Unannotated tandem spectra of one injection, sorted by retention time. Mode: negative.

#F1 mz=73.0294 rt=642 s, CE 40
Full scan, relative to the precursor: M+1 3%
         M/Z  abundance %
=========================
     72.9930            2
     73.0294          100

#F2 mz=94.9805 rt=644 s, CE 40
         M/Z  abundance %
=========================
     77.9695          100
     78.9589           87

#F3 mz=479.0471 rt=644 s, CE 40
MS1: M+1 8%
         M/Z  abundance %
=========================
     78.9589           35
     99.0134            4
    156.9461           77
    174.9566          100
    196.2310            4
    242.8579            6
    304.2663            6
    425.7487            5

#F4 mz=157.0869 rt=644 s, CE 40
         M/Z  abundance %
=========================
     78.9590          100

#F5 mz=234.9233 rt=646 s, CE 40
         M/Z  abundance %
=========================
     78.9588            8
    156.9354            8
    178.0993            2
    190.8483            2
    205.1232            3
    216.9126           20
    216.9266            8
    220.1469           36
    234.9232          100

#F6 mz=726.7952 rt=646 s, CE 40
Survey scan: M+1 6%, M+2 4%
         M/Z  abundance %
=========================
     78.9590           11
    156.9462           13
    276.8889           11
    278.8684           22
    356.8557           47
    374.8664          100
    550.8308           19

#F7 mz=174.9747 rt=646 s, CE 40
         M/Z  abundance %
=========================
     78.9590           41
    156.9460          100

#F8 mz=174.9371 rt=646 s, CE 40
         M/Z  abundance %
=========================
     78.9589           41
    156.9459          100

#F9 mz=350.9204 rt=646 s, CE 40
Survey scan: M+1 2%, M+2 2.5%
         M/Z  abundance %
=========================
     78.9589           16
    156.9460           71
    174.9566          100

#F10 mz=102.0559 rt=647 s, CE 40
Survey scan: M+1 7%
         M/Z  abundance %
=========================
     73.0295           41
     86.8767            6
    102.0557          100

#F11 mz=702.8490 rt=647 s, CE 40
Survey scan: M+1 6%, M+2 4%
         M/Z  abundance %
=========================
     78.9589            8
    156.9460           62
    174.9566          100
    350.9205           42

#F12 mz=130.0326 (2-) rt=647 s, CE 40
         M/Z  abundance %
=========================
     58.0294           42
     71.0138           53
     88.0402           68
    102.0558           72
    108.0377           47
    113.0720           22
    114.0193           43
    128.0353          100
    146.0461           28
    157.0608           31

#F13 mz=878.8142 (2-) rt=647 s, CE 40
         M/Z  abundance %
=========================
    156.9460           41
    174.9565          100
    350.9205           44
    526.8846           17

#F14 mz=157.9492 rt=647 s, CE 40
         M/Z  abundance %
=========================
     78.9589          100
     79.9632            8
     80.9632            7
    157.9495           75

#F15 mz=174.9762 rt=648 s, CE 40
         M/Z  abundance %
=========================
     78.9589           45
    156.9460          100

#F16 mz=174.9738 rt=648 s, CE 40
         M/Z  abundance %
=========================
     78.9589           43
    156.9460          100

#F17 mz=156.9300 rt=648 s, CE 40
         M/Z  abundance %
=========================
     78.9589          100

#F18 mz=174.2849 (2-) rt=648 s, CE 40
         M/Z  abundance %
=========================
     78.9589           34
    156.9457          100

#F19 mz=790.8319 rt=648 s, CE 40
         M/Z  abundance %
=========================
     78.9587           10
    156.9460           61
    174.9566          100
    350.9204           28

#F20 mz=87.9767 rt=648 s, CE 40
         M/Z  abundance %
=========================
     78.9590          100
     80.9632           68

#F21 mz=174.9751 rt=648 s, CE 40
         M/Z  abundance %
=========================
     78.9589           43
    156.9460          100

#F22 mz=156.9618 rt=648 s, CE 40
         M/Z  abundance %
=========================
     78.9590          100

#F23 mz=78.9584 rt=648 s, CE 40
         M/Z  abundance %
=========================
     78.9590          100

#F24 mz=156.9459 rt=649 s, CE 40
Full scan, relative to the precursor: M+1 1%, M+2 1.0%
         M/Z  abundance %
=========================
     78.9590          100
    156.9460           82

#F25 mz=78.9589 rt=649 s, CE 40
         M/Z  abundance %
=========================
     78.9590          100

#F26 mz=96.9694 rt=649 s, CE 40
         M/Z  abundance %
=========================
     78.9590          100
     80.9632            8
     96.9695           18

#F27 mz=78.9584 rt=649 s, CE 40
         M/Z  abundance %
=========================
     78.9590          100

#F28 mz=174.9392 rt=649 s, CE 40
         M/Z  abundance %
=========================
     78.9589           45
    156.9460          100

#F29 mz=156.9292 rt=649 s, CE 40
         M/Z  abundance %
=========================
     78.9590          100

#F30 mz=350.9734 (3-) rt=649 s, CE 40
         M/Z  abundance %
=========================
     78.9589            9
    156.9460           61
    174.9566          100

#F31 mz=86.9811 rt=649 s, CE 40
         M/Z  abundance %
=========================
     78.9590          100

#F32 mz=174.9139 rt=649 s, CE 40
         M/Z  abundance %
=========================
     78.9590           45
    156.9460          100

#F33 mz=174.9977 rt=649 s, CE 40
         M/Z  abundance %
=========================
     78.9590           48
    156.9460          100

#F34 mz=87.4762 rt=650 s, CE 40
         M/Z  abundance %
=========================
     78.9590          100

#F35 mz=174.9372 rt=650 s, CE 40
         M/Z  abundance %
=========================
     78.9590           41
    156.9460          100

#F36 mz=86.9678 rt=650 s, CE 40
         M/Z  abundance %
=========================
     78.9590          100

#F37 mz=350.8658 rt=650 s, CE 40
         M/Z  abundance %
=========================
     78.9590           31
    156.9460          100
    174.9566           65

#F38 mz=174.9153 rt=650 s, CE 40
         M/Z  abundance %
=========================
     78.9590           42
    156.9460          100

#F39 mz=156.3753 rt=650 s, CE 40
         M/Z  abundance %
=========================
     78.9588          100

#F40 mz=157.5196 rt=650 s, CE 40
         M/Z  abundance %
=========================
     78.9590          100

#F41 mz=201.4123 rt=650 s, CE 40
         M/Z  abundance %
=========================
     78.9590          100
    156.9461            9

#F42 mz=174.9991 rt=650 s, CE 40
         M/Z  abundance %
=========================
     78.9590           45
    156.9460          100

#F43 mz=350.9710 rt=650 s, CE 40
         M/Z  abundance %
=========================
     78.9590           27
    156.9461           84
    174.9567          100

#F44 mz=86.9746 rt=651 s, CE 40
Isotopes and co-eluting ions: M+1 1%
         M/Z  abundance %
=========================
     78.9590          100

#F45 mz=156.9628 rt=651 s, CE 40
         M/Z  abundance %
=========================
     78.9590          100

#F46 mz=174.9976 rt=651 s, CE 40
         M/Z  abundance %
=========================
     78.9590           45
    156.9460          100

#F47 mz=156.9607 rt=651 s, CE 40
         M/Z  abundance %
=========================
     78.9590          100

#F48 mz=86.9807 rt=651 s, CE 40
         M/Z  abundance %
=========================
     78.9590          100

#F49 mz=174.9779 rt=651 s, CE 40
         M/Z  abundance %
=========================
     78.9590           44
    156.9461          100

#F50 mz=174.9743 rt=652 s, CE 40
         M/Z  abundance %
=========================
     78.9590           48
    156.9460          100

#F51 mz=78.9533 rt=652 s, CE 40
         M/Z  abundance %
=========================
     78.9590          100

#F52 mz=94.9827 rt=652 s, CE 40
         M/Z  abundance %
=========================
     76.9700            7
     78.9590          100

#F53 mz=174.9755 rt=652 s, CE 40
         M/Z  abundance %
=========================
     78.9590           44
    156.9460          100

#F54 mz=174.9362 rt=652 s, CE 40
         M/Z  abundance %
=========================
     78.9590           42
    156.9460          100

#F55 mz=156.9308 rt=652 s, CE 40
         M/Z  abundance %
=========================
     78.9590          100

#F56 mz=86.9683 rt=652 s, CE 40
         M/Z  abundance %
=========================
     78.9590          100

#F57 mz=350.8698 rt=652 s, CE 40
         M/Z  abundance %
=========================
     78.9590           24
    156.9460           96
    174.9566          100

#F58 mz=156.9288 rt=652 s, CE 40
         M/Z  abundance %
=========================
     78.9590          100

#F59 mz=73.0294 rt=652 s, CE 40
         M/Z  abundance %
=========================
     72.9931            2
     73.0294          100

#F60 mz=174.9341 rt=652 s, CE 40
         M/Z  abundance %
=========================
     78.9590           46
    156.9460          100

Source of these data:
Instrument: Thermo Q Exactive HF-X Orbitrap
Method: data-dependent MS/MS, negative mode
Run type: pooled QC
Run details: material: Brain; chromatography: HILIC; SeQuant ZIC- pHILIC (150 x 2.1mm,5um)
Data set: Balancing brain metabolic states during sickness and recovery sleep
